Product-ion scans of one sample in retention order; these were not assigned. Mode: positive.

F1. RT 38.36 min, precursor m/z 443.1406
	56.9480 <0.07>
	71.0501 <0.12>
	121.0490 <0.05>
	139.1521 <0.13>
	166.9440 <0.03>
	185.1230 <0.26>
	203.1581 <1.00>
	239.1270 <0.02>
	240.0860 <0.03>
	315.2070 <0.03>

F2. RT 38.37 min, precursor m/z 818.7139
	125.0950 <0.05>
	184.0341 <1.00>
	185.0880 <0.13>
	497.4500 <0.06>
	521.5710 <0.05>
	545.5541 <0.05>
	577.5430 <0.06>
	635.5220 <0.15>
	759.5031 <0.16>
	818.7170 <0.18>

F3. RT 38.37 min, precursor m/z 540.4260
	89.0861 <0.08>
	102.0330 <0.08>
	123.0971 <0.16>
	133.0060 <0.10>
	245.1260 <0.06>
	283.2010 <0.12>
	284.3430 <0.07>
	340.3070 <1.00>
	366.3290 <0.10>
	522.5630 <0.07>

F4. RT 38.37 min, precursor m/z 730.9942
	184.0220 <1.00>
	384.9720 <0.22>
	426.7330 <0.81>
	484.8051 <0.35>
	498.9000 <0.16>
	510.7900 <0.36>
	511.1010 <0.27>
	514.8440 <0.68>
	563.8730 <0.24>
	611.0090 <0.18>

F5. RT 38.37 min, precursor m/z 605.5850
	71.0860 <0.10>
	95.1150 <0.11>
	97.0491 <0.09>
	109.0280 <0.10>
	225.2850 <0.06>
	265.3210 <0.09>
	299.2690 <1.00>
	346.3680 <0.93>
	570.5900 <0.76>
	571.0031 <0.06>

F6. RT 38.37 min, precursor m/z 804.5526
	86.0110 <0.13>
	147.0890 <0.19>
	184.0580 <0.24>
	547.5960 <0.05>
	551.3080 <0.05>
	599.5341 <0.08>
	607.3190 <0.06>
	621.5360 <1.00>
	745.2570 <0.12>
	745.6440 <0.17>

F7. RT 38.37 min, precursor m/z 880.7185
	80.9910 <0.09>
	104.0761 <0.10>
	135.1000 <0.08>
	184.1090 <1.00>
	185.1380 <0.14>
	197.0530 <0.44>
	203.1230 <0.10>
	305.9311 <0.48>
	603.4230 <0.19>
	623.4940 <0.09>

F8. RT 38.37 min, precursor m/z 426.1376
	85.0801 <0.07>
	101.1001 <0.16>
	229.0300 <0.28>
	270.9750 <0.11>
	354.8330 <0.05>
	355.7510 <1.00>
	356.6821 <0.07>
	357.7551 <0.04>
	383.9490 <0.08>
	408.4380 <0.05>

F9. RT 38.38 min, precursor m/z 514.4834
	88.0900 <1.00>
	100.0350 <0.21>
	119.0190 <0.11>
	356.8460 <0.56>
	370.7331 <0.08>
	384.7401 <0.58>
	400.0030 <0.09>
	415.2840 <0.09>
	426.7290 <0.14>
	479.3470 <0.09>

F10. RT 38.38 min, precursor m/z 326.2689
	57.0190 <0.94>
	71.0020 <0.49>
	85.0521 <0.42>
	88.0300 <0.89>
	89.0470 <0.57>
	117.1521 <0.50>
	121.0300 <0.59>
	182.9260 <0.41>
	241.9201 <1.00>
	242.2951 <0.48>

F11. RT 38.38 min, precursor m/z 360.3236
	57.0880 <0.43>
	80.9590 <0.36>
	129.0040 <1.00>
	137.1290 <0.54>
	149.0711 <0.35>
	151.1910 <0.41>
	164.1731 <0.32>
	185.0110 <0.97>
	301.1280 <0.40>
	343.0231 <0.48>

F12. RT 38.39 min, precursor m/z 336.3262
	56.9240 <0.80>
	81.0120 <0.50>
	95.0550 <0.57>
	100.0990 <0.48>
	109.0780 <0.66>
	123.1140 <0.80>
	133.1271 <0.52>
	134.9880 <0.56>
	148.9821 <0.82>
	301.2910 <1.00>

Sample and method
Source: Homo sapiens
Instrument: Orbitrap Eclipse
Sample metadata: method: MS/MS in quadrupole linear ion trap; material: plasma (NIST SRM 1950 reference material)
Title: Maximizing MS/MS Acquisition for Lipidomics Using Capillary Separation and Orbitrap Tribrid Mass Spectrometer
